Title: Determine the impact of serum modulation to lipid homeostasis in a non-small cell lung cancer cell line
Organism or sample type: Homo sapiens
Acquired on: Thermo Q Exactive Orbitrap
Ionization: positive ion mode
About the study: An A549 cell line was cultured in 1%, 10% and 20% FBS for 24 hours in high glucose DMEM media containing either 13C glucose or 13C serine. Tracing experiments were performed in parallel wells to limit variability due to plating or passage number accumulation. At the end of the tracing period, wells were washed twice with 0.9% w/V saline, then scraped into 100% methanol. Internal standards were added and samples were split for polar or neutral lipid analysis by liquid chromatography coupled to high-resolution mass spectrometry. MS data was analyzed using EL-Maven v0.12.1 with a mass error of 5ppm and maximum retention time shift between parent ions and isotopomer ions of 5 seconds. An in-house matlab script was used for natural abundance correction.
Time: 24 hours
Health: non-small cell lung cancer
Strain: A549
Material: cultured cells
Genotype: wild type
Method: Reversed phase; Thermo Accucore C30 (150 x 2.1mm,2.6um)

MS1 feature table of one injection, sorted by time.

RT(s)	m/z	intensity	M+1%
13	283.069	1.6e5	-
37	645.272	9.5e5	25
37	519.241	9.1e5	-
37	341.099	7.6e5	12
37	389.250	6.8e5	-
37	387.234	4.1e5	-
37	413.120	3.6e5	-
37	271.114	2.8e5	-
37	261.087	2.6e5	-
37	535.215	2.5e5	-
37	329.192	2.3e5	-
37	529.225	2.3e5	-
37	329.156	2.2e5	-
37	661.245	2.0e5	-
37	821.377	1.9e5	-
37	217.104	1.7e5	-
37	584.290	1.5e5	-
37	331.208	1.4e5	-
37	343.208	1.4e5	-
37	343.136	1.4e5	-
37	469.167	1.1e5	-
37	343.172	1.1e5	-
57	589.225	8.9e5	22
57	574.253	7.0e5	16
100	596.327	5.0e5	24
100	622.306	4.7e5	31
100	642.322	1.7e5	20
101	303.143	2.1e5	14
101	420.258	1.2e5	-
102	382.279	1.4e5	23
102	408.258	1.2e5	-
102	464.285	1.0e5	-
103	440.321	2.6e5	22
104	442.337	3.6e5	20
104	498.363	2.7e5	22
104	500.379	5.3e5	24
105	556.405	2.8e5	27
107	558.421	7.6e5	24
107	614.446	2.4e5	35
107	371.101	2.0e5	-
107	616.462	6.6e5	29
107	528.373	1.4e5	28
107	484.347	1.3e5	26
108	675.507	1.7e5	20
109	672.488	1.8e5	-
109	299.061	1.1e5	-
109	283.069	1.2e5	-
110	674.504	5.0e5	-
110	267.171	1.2e5	-
111	223.063	1.5e5	-
111	341.108	1.3e5	-
111	594.160	1.3e5	28
111	730.530	1.2e5	43
112	338.253	1.9e5	-
113	732.546	3.7e5	37
113	791.591	1.1e5	-
113	646.473	1.1e5	33
114	396.295	2.6e5	18
114	554.176	1.0e5	-
115	790.588	2.6e5	-
115	454.337	1.5e5	-
115	602.446	1.4e5	-
115	848.629	1.3e5	-
115	514.395	1.2e5	29
119	297.082	1.4e5	-
120	470.368	1.0e5	28
124	395.156	1.2e5	-
126	204.123	4.8e5	-
126	303.113	1.5e5	-
127	242.099	2.4e5	-
127	247.173	1.3e5	-
128	232.154	6.3e5	-
128	209.073	4.0e5	-
128	211.088	3.2e5	-
129	236.167	4.9e5	-
129	269.099	2.1e5	-
129	281.106	1.8e5	-
129	296.118	1.3e5	-
129	259.113	3.7e5	26
129	411.093	1.1e5	-
130	277.104	3.4e5	-
130	369.151	2.6e5	-
130	311.110	2.3e5	-
130	239.089	1.7e5	-
130	393.151	1.5e5	-
130	323.110	1.4e5	-
130	418.206	1.2e5	-
130	237.110	1.1e5	-
130	357.151	1.1e5	-
130	333.130	1.0e5	-
130	253.104	3.5e5	-
130	377.157	2.1e5	-
130	219.142	1.4e5	-
130	411.162	1.3e5	-
130	265.111	1.2e5	-
130	299.109	1.1e5	-
131	265.104	3.4e5	-
131	381.152	2.8e5	-
131	398.186	1.1e5	-
131	463.229	1.1e5	-
131	444.222	1.0e5	-
131	351.141	4.4e5	-
131	425.178	1.7e5	-
131	451.193	1.7e5	-
131	210.050	1.6e5	-
131	253.141	1.5e5	-
131	269.078	1.1e5	-
132	339.141	7.7e5	14
132	453.209	3.3e5	-
132	321.167	3.2e5	-
132	416.227	2.7e5	-
132	513.267	2.4e5	-
132	291.120	2.3e5	-
132	314.159	1.7e5	-
132	326.165	1.3e5	-
132	379.136	1.3e5	-
132	353.120	1.3e5	-
132	349.125	1.3e5	-
132	361.162	1.2e5	-
132	473.235	1.2e5	-
132	527.246	1.1e5	-
132	485.235	1.1e5	-
133	280.092	9.9e5	-
133	279.120	7.0e5	-
133	297.130	6.6e5	-
133	267.120	5.9e5	-
133	234.161	5.7e5	-
133	272.149	5.7e5	-
133	385.183	5.4e5	-
133	411.198	5.0e5	-
133	379.172	4.9e5	-
133	321.130	4.2e5	-
133	393.188	3.8e5	-
133	293.135	3.8e5	-
133	395.167	3.6e5	-
133	332.170	3.3e5	-
133	248.149	3.1e5	-
133	286.164	3.1e5	-
133	278.159	2.4e5	-
133	307.115	2.3e5	-
133	511.251	2.1e5	-
133	285.130	2.0e5	-
133	388.196	2.0e5	-
133	355.136	1.7e5	-
133	415.193	1.6e5	-
133	342.191	1.5e5	-
133	406.207	1.5e5	-
133	296.066	1.5e5	-
133	371.167	1.4e5	-
133	328.175	1.4e5	-
133	223.094	1.3e5	-
133	509.235	1.3e5	-
133	291.162	1.1e5	-
133	486.269	1.1e5	-
133	311.146	9.1e5	-
133	295.151	5.7e5	-
133	335.146	4.2e5	-
133	423.198	4.2e5	-
133	372.201	2.4e5	-
133	435.199	2.2e5	-
133	315.180	2.2e5	-
133	358.186	2.0e5	-
133	305.135	2.0e5	-
133	353.099	1.8e5	-
133	273.167	1.8e5	-
133	493.240	1.5e5	-
133	283.151	1.5e5	-
133	221.117	1.5e5	-
133	256.154	1.3e5	-
133	349.199	1.3e5	-
133	476.248	1.2e5	-
133	370.192	1.2e5	-
133	429.209	1.2e5	-
133	255.120	1.1e5	-
133	423.162	1.1e5	-
134	365.157	4.5e5	-
134	313.162	3.8e5	-
134	457.240	3.4e5	-
134	337.125	2.9e5	-
134	281.099	2.5e5	-
134	239.127	2.3e5	-
134	299.089	1.9e5	-
134	497.235	1.8e5	-
134	483.220	1.3e5	-
134	285.109	1.3e5	-
134	266.196	1.2e5	-
134	273.133	1.1e5	-
134	541.262	1.1e5	-
134	299.076	1.0e5	-
134	246.170	1.1e6	-
134	325.162	1.0e6	-
134	290.159	9.5e5	-
134	341.157	8.8e5	13
134	337.162	8.7e5	15
134	283.102	8.6e5	-
134	392.227	7.9e5	-
134	332.206	7.8e5	-
134	320.206	7.8e5	-
134	309.130	7.2e5	-
134	374.217	6.5e5	-
